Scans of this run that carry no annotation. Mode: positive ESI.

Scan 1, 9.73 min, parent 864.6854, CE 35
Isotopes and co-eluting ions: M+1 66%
95.0852	33
121.1008	43
123.1164	39
133.0854	100
188.8974	35
225.0907	39
436.4337	42
573.4572	38
679.4124	51
783.5991	37

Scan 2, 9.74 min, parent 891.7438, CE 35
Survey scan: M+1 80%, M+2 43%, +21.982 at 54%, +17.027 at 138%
165.0905	100
166.0939	16
205.1218	7
283.2624	9
427.3571	26
428.3609	21
429.3725	26
430.3753	25
481.8345	8
869.9503	7

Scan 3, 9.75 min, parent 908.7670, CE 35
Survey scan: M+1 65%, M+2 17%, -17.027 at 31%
98.9839	1
100.0755	1
100.9725	1
100.9765	2
176.1277	12
194.1382	23
256.0938	11
274.1044	14
617.5142	1
908.7645	100

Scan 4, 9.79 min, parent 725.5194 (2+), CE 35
133.0855	100
173.4562	63
173.4658	54
177.1119	48
197.0804	31
199.1254	14
221.1377	28
353.2171	17
369.3510	18
582.3508	14

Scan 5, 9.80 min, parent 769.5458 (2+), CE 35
133.0855	84
173.4605	100
177.1118	51
221.1382	25
243.1512	15
265.1634	16
341.3415	18
769.5464	31
960.5916	13
1212.8773	16

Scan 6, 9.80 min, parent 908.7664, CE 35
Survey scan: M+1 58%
98.9840	1
100.0754	1
100.9725	1
100.9766	2
176.1278	12
194.1383	26
256.0941	13
274.1046	17
577.5202	1
908.7656	100

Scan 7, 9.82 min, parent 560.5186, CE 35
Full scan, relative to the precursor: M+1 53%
542.4368	1
560.5177	100

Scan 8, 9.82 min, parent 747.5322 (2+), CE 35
173.4602	9
749.5445	100
749.6044	6

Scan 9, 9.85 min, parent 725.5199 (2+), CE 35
173.4623	23
197.0806	54
261.1483	9
279.1588	19
319.2632	8
681.6172	11
691.6020	17
709.6121	100
727.5621	21
727.6290	36

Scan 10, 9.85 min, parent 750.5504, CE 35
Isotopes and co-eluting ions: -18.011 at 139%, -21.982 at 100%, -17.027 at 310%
227.7403	2
264.2679	2
324.3482	2
327.0776	2
369.3481	2
453.2190	3
580.4898	2
705.4993	12
709.3799	8
750.5488	100

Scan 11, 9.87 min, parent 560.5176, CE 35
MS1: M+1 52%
173.4591	2
449.4008	1
542.4377	1
560.5176	100

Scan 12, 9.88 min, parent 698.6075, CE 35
81.0702	10
95.0859	9
109.1016	10
135.1173	9
147.1176	14
149.1333	7
161.1334	13
175.1492	8
243.2112	7
369.3546	100

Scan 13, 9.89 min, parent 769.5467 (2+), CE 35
133.0854	16
147.3561	5
173.4573	9
177.1116	8
221.1373	6
341.3400	4
441.2814	37
442.2851	6
677.5309	100
678.5344	22

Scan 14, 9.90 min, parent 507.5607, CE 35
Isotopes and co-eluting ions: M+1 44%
89.0595	1
133.0855	1
149.0960	1
227.1628	1
507.5604	100

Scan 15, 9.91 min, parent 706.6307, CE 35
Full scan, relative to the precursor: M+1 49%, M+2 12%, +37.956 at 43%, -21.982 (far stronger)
173.4628	2
706.6303	100

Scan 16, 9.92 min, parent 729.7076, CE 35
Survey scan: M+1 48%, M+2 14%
252.2700	6
264.2700	24
265.2540	7
282.2807	48
300.2912	14
630.6216	4
648.6330	21
666.6439	100
684.6539	72
711.6264	6

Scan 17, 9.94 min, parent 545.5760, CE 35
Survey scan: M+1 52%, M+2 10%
545.3650	1
545.4763	1
545.5759	100

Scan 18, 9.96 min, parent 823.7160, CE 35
133.0856	76
196.9881	82
253.9362	92
358.3760	80
527.7070	88
541.5459	92
554.5945	84
597.6169	85
735.2863	100
777.6645	94

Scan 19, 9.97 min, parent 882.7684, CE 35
95.0853	37
136.1552	37
180.0443	43
261.2379	49
273.7049	51
321.0922	54
395.0191	59
495.4038	100
591.4929	66
852.9325	61

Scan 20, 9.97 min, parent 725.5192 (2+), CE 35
133.0854	100
147.3550	12
147.3634	15
173.4594	53
177.1117	52
199.1246	14
221.1377	33
341.3408	19
725.5188	24
1256.8822	12

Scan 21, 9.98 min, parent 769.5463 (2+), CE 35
133.0854	35
147.3549	14
173.4626	31
177.1115	20
221.1380	21
441.2817	37
468.3765	19
496.4078	19
677.5309	100
678.5350	28

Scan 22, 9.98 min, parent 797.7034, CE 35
125.0617	48
133.0854	48
154.8659	47
165.0905	65
189.1529	52
227.1997	100
326.3034	73
383.0800	65
444.2785	64
489.3882	69

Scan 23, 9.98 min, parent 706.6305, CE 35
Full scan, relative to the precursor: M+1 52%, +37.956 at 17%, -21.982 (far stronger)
89.0598	1
103.0713	1
163.0693	1
184.0730	1
246.2059	1
411.2924	1
590.0905	1
672.5715	1
706.6312	100

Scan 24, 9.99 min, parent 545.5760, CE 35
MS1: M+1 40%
173.4585	3
545.5757	100

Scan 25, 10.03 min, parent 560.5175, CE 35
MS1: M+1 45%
449.4016	2
560.5177	100

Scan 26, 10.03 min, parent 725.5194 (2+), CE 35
133.0855	42
165.0905	13
173.4611	100
177.1120	13
298.2738	18
661.1331	8
718.0095	14
718.5131	9
727.0247	9
727.7517	8

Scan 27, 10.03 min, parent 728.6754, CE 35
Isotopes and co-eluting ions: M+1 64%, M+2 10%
264.2702	9
282.2808	13
292.3017	16
310.3121	28
328.3230	6
404.3557	5
674.6488	11
692.6592	25
710.6703	100
728.6807	22

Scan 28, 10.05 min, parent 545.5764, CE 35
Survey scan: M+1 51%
121.8470	1
139.9208	1
177.0910	1
180.8799	1
205.1579	2
219.1014	4
247.1690	1
275.1638	4
293.1743	2
545.5766	100

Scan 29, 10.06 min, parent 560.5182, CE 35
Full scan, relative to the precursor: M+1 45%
73.0280	37
89.0593	83
97.9919	33
133.0855	76
177.1116	59
312.0748	34
339.9075	30
451.4059	68
528.5857	32
544.5643	100

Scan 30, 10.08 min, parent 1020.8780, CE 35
213.1359	65
273.8279	75
288.2184	76
440.6599	91
466.2555	82
737.5006	100

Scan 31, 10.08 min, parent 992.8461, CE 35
133.0856	84
153.0712	25
177.1114	48
243.0844	23
421.7424	33
551.5025	33
615.4945	36
617.2931	33
646.9513	26
975.7177	100

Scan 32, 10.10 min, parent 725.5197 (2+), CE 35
133.0854	46
173.4582	100
173.4672	17
177.1117	28
221.1378	14
369.3525	9
418.6700	9
741.3828	10
765.9031	10
1340.3016	10

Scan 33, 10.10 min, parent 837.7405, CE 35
89.0593	78
113.0281	51
123.1162	52
130.0631	54
430.6882	81
434.7907	79
623.6934	79
691.1823	83
695.2603	100
747.9058	93

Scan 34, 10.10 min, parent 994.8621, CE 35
166.0222	67
173.8883	82
174.0440	87
213.0954	70
350.1723	78
397.8457	73
474.9792	73
542.6261	82
863.2183	92
966.5550	100

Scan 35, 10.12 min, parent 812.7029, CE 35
94.9667	32
132.0735	54
155.9697	59
187.7965	54
451.0814	71
499.1534	68
511.3971	100
607.5669	76
730.7449	79

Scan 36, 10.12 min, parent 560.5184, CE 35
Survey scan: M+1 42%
147.3632	1
173.4612	3
449.4012	2
560.5177	100

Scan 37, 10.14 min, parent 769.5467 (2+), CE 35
133.0855	100
173.4571	94
173.4667	39
177.1117	47
221.1381	19
341.3405	14
385.3686	20
677.5306	30
769.5492	13
1004.6179	12

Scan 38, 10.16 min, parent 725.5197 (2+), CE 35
133.0855	56
173.4575	100
173.4669	34
177.1116	20
222.1420	11
369.3510	17
428.3494	11
658.6056	14
727.6337	28
1170.8535	11

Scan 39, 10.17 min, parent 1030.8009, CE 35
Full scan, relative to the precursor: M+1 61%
339.2890	6
577.5178	100

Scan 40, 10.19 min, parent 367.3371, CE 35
117.0430	79
133.1011	97
180.1180	96
268.7097	100

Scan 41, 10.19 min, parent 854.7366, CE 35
172.9437	49
270.1597	46
282.7684	53
317.7662	52
484.2511	59
587.4060	58
649.7454	64
674.5860	63
777.1617	59
818.7142	100

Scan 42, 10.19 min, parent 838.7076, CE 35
95.0854	91
101.9207	57
103.0707	55
107.0854	46
155.9026	72
161.1313	69
288.0788	86
377.2809	79
547.4695	100
732.3675	90

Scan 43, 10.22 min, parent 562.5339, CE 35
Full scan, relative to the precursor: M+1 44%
89.0594	1
133.0854	1
562.5334	100

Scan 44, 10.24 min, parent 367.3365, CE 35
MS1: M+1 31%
94.8985	66
109.0746	61
159.1159	80
204.9771	56
247.0038	68
316.2738	65
367.3373	100

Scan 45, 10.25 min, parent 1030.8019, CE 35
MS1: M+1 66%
125.8517	4
270.7785	4
339.2896	5
346.8162	4
381.4575	4
412.8241	4
577.5177	100
861.2821	6

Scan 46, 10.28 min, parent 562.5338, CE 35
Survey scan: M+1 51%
562.4304	1
562.5334	100
562.6373	1

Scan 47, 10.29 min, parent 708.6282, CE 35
227.2024	4
327.0806	19
369.3553	9
383.1444	37
383.3347	17
439.2070	48
495.2702	100
551.3331	47
607.3960	52
663.4590	88

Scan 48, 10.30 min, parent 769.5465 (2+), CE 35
133.0855	95
173.4584	100
177.1117	48
199.1249	13
221.1383	13
341.3407	15
385.3663	13
761.5327	14
769.5437	26
960.5789	13

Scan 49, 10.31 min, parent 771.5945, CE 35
89.0593	4
133.0855	4
395.3300	3
469.3128	57
523.6954	3
679.5464	100
771.5944	37

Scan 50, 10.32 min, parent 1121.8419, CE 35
293.9078	66
369.2624	73
387.2733	100
443.5018	68
478.1052	68
500.0671	68
535.4501	61
567.4953	66
785.8538	68
1041.8275	72

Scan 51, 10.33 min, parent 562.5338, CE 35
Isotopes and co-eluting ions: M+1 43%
173.4561	1
173.4658	1
562.5335	100

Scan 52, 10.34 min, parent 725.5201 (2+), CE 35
133.0856	100
147.3404	19
147.3490	23
147.3586	43
147.3687	22
173.4550	24
173.4639	77
177.1119	43
221.1378	32
708.6946	22

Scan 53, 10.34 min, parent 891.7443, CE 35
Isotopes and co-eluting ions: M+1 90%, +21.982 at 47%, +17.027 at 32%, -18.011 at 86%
165.0907	100
205.1216	6
427.3575	30
428.3587	5
429.3735	9
444.3837	6
445.3892	5
462.3945	6
574.4871	5
873.7471	15

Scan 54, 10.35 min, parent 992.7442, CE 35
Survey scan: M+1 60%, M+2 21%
158.1626	55
179.0775	65
203.1216	65
311.9309	62
350.9288	75
429.9018	68
646.2096	75
753.3553	100
836.0847	81
961.4996	82

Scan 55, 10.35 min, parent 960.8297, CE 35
165.0905	77
191.9845	71
195.9361	71
207.9167	72
328.6728	75
465.8702	79
531.4896	85
532.4709	100
644.4653	82
798.2005	80

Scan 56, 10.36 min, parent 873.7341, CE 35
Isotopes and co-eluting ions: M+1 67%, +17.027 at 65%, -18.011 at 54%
165.0906	100
323.1271	47
325.1425	83
337.1426	17
427.3561	18
429.3721	40
589.4237	95
693.6539	18
855.7200	61
873.7356	55

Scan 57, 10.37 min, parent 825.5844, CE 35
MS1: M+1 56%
109.1009	1
332.1874	2
397.3077	1
431.2971	2
441.2813	3
527.9470	1
649.2957	1
797.5882	40
797.6752	2
825.5832	100

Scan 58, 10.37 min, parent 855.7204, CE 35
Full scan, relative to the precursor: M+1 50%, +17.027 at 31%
165.0906	100
177.0906	18
203.1065	19
205.1217	18
325.1422	21
337.1435	25
427.3580	38
441.3731	19
693.6468	19
855.7163	64

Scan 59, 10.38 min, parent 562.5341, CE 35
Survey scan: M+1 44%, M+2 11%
89.0594	1
173.4560	2
173.4657	2
562.5333	100

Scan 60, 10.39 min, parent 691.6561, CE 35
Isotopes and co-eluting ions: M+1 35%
98.9836	1
173.4581	5
173.4677	1
187.0361	1
691.6559	100

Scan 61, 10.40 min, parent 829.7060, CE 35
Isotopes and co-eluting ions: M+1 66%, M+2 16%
151.0749	13
281.1165	21
283.1323	18
285.1115	47
299.1271	13
301.1425	16
563.4089	23
565.4242	39
605.4555	13
829.7053	100

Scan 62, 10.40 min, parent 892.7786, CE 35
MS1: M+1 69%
165.0905	51
166.0937	12
285.1114	26
301.1425	12
427.3563	16
428.3598	13
430.3757	13
563.4085	17
565.4239	27
829.7051	100

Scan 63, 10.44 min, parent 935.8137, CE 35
102.9533	13
165.0907	100
205.1221	22
235.7392	22
312.1242	24
430.3756	24
475.7820	25
606.5513	28
878.1290	27
926.3303	26

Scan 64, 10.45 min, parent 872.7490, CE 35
117.0988	23
165.0905	100
166.0602	29
179.1274	24
208.0885	28
254.8738	25
348.2656	29
352.2139	28
394.8627	29
597.3417	28

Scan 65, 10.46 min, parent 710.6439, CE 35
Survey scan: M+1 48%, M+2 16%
81.0702	5
109.1016	6
135.1174	6
147.1175	10
149.1332	5
161.1333	8
175.1489	5
264.2701	5
367.3390	5
369.3546	100

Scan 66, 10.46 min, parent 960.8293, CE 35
165.0903	47
228.2744	28
238.9959	30
262.7971	29
357.6702	30
436.1843	36
460.7314	30
532.4703	47
713.3227	33
960.8336	100

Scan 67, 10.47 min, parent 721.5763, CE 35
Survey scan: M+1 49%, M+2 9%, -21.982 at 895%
264.2698	6
333.3274	1
347.2941	2
397.2775	35
658.6544	4
721.5815	100

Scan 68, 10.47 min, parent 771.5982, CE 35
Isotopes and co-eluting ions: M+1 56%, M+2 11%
441.2815	49
679.5464	100
771.5939	33

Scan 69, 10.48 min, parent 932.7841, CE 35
251.2681	36
270.7559	33
293.2103	71
344.3360	32
449.9225	36
492.2994	33
543.4863	49
544.4910	100
631.4902	68
633.5084	57

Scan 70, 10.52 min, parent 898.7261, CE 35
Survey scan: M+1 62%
95.0852	76
107.0852	62
121.1009	74
123.1163	54
135.1165	53
165.0905	79
197.0802	100
235.0960	59
429.3729	85
727.9011	48

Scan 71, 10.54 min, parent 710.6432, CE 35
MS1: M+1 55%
81.0702	3
109.1017	5
135.1175	5
147.1175	8
149.1332	3
161.1333	8
175.1490	3
243.2119	3
367.3394	4
369.3546	100

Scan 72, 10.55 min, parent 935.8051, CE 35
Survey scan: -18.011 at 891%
165.0901	86
268.0674	42
317.8627	44
399.2069	42
429.3716	100
430.3755	55
519.7297	44
593.3260	48
686.8400	49
771.4608	44

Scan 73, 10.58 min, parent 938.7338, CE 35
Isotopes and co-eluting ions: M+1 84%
135.1164	3
142.0260	100
147.1164	5
161.1323	4
165.0906	39
175.1480	4
369.3520	26
429.3718	7
570.3902	4
938.7452	6

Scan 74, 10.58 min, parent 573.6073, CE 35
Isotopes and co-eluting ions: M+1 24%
74.0302	1
89.0594	1
133.0855	1
361.9971	1
418.0563	1
447.9460	1
471.7934	1
488.9100	1
573.6072	100

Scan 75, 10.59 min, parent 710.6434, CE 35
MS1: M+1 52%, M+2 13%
81.0702	4
95.0859	5
109.1016	5
135.1174	6
147.1175	10
161.1333	8
175.1490	4
243.2120	4
369.3546	100
370.3580	4

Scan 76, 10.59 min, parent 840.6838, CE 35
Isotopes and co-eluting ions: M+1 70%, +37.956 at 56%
95.0852	28
120.0622	23
160.1545	27
227.1999	100
414.1013	32
422.9096	35
505.5238	36
554.7255	29
805.7255	51
818.0885	38

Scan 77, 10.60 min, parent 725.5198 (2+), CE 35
133.0855	35
173.4602	100
177.1119	18
230.7274	8
361.8150	8
445.1105	8
506.7649	7
593.2859	6
649.5632	16
708.6859	15

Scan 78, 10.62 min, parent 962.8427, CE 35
136.0313	9
165.0907	15
207.7571	11
253.8143	10
516.4767	32
534.4874	100
563.8285	11
713.6635	12
780.8055	10
795.4141	12

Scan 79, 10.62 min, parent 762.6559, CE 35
89.0594	18
133.0857	28
231.0647	33
232.0680	24
404.8762	15
496.3503	27
531.7228	15
571.1439	20
648.8135	18
762.6515	100

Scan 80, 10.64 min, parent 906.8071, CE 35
133.0854	55
154.9603	41
165.0906	97
197.8685	48
404.7064	48
429.3728	68
460.3779	100
604.8881	53
710.4587	51
860.1323	52

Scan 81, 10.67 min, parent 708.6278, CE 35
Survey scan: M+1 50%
147.1176	14
277.2180	17
295.2285	19
369.3546	100
383.1440	18
439.2064	26
495.2694	54
551.3321	29
607.3949	33
663.4583	46

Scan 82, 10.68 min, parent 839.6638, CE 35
165.0905	100
285.1942	39
336.2292	41
354.8803	39
363.1240	47
367.7856	44
548.4745	98
601.4325	50
646.9949	44
839.6539	58

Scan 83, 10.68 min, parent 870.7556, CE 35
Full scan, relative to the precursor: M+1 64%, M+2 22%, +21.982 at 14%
95.0852	5
165.0906	6
239.2365	13
252.2679	7
280.2628	17
317.2505	5
326.2684	100
340.2845	11
356.2255	5
632.5266	6

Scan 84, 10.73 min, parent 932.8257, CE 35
193.8076	55
248.0151	49
380.2488	56
647.0856	72
914.8559	65
932.8375	100

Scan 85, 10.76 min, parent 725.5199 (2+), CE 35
133.0855	38
173.4546	28
173.4636	100
177.1116	12
221.1378	13
439.7746	10
444.3837	26
690.6749	10
708.6824	52
727.6425	14

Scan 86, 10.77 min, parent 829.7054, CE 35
283.1317	16
285.1110	29
299.1275	17
301.1431	22
420.3542	14
453.3563	15
565.4237	20
605.4574	18
825.6954	14
829.7058	100

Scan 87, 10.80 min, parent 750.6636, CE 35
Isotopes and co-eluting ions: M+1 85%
200.8391	59
203.2469	62
205.8103	63
299.2334	60
453.3113	60
479.4108	74
505.4251	75
627.3004	76
686.1458	76
709.3761	100

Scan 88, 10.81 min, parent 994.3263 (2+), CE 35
173.4618	100
221.0839	14
225.0422	8
239.0946	13
295.1040	8
299.0610	13
369.1218	12
383.1505	7
976.7175	9
1661.9739	8

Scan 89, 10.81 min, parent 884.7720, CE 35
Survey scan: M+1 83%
95.0851	7
97.1009	5
109.1007	5
227.1996	5
294.2783	15
317.2500	7
340.2843	100
370.2418	6
632.5250	6
739.3882	4

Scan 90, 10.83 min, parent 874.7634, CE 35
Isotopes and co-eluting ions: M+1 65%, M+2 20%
165.0907	100
429.3721	13
874.7610	9

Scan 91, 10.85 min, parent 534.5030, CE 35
87.0438	1
89.0593	3
133.0855	1
177.1116	1
534.5023	100

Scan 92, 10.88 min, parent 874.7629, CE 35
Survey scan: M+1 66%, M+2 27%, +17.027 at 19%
165.0907	100
429.3718	13
874.7598	9

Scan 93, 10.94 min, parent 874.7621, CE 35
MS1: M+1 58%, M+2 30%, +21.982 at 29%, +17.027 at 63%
137.0957	3
165.0906	100
205.1221	3
429.3726	17
550.4336	6

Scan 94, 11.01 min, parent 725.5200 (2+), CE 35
131.0698	12
133.0855	100
165.0906	31
173.4631	78
177.1117	42
221.1375	22
341.3406	21
708.6722	20
718.0109	13
1005.6228	12

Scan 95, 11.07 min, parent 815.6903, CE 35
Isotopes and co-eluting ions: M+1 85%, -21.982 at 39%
89.0594	5
165.0906	5
257.1165	5
270.0881	10
271.0961	10
283.0960	12
285.1117	100
536.3859	18
549.3936	23
815.6923	75

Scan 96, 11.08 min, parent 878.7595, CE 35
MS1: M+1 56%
133.0855	14
177.1117	5
257.1174	5
270.0879	5
271.0957	7
283.0959	6
285.1115	69
536.3849	12
549.3933	18
815.6896	100

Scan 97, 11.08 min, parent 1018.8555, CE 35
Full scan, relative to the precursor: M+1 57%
266.2835	6
268.2623	6
284.2941	13
516.5132	8
534.5234	100
552.4047	4
552.5342	31
625.2440	4
632.5001	35
650.5117	15

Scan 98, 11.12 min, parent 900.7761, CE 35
129.8714	67
142.9357	72
165.0902	100
233.8008	88
249.7917	77
292.0519	81
308.9879	93
821.7372	92

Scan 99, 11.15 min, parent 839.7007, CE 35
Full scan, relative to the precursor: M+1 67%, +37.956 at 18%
160.0753	11
165.0906	10
411.3365	100

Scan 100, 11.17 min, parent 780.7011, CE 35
249.8389	88
291.8186	70
476.9369	85
723.4045	96
762.7324	100

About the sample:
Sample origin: Homo sapiens
MS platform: Obitrap ID-X Tribrid
Sample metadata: clinical group: deceased body donor; time: 219 days post-mortem; decomposition stage: Skeletonised; material: tibial bone; method: reversed-phase C18, positive ESI, lipidomics
Project: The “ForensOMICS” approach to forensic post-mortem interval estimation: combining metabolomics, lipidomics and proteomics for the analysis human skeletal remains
